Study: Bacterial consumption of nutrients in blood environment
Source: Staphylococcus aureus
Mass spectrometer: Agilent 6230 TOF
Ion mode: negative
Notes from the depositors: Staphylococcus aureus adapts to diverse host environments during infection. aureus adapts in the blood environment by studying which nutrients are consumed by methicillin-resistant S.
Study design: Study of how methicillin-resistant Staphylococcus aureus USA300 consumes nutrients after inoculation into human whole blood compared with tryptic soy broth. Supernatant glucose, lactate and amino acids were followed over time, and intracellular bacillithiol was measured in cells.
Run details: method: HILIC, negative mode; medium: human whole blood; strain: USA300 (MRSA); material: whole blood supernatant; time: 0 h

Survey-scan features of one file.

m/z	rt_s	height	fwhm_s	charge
414.994	92	7.2e3	10	-
138.860	93	4.0e4	22	-
377.158	93	3.1e4	4	-
1053.872	93	2.9e4	15	1
358.044	93	2.8e4	18	-
469.228	93	2.7e4	3	-
337.054	93	2.6e4	6	-
547.041	93	2.1e4	7	-
525.059	93	1.9e4	7	1
292.870	93	1.9e4	7	-
151.026	93	1.5e4	13	-
132.028	93	1.5e4	9	-
271.070	93	1.2e4	14	-
156.866	93	1.0e4	24	-
303.998	93	1.0e4	11	-
508.054	93	9.4e3	7	-
563.019	93	9.3e3	5	-
150.045	93	8.6e3	16	-
298.066	93	8.4e3	7	-
693.087	93	6.3e3	4	-
74.940	93	6.1e3	6	-
500.207	93	6.1e3	7	-
72.942	94	2.8e4	10	-
427.104	94	2.0e4	4	-
392.123	94	1.7e4	9	-
184.018	94	1.7e4	8	-
380.129	94	1.2e4	4	-
304.108	94	9.4e3	8	-
228.105	95	2.9e4	5	-
396.131	95	1.9e4	6	-
285.071	95	1.8e4	12	-
417.114	95	1.3e4	4	-
314.077	95	1.2e4	8	-
374.139	95	7.3e3	5	-
494.198	95	7.1e3	6	-
399.149	96	3.9e4	5	-
164.834	96	3.8e4	18	-
308.096	96	3.5e4	11	-
266.077	96	2.9e4	5	-
107.992	96	2.2e4	21	-
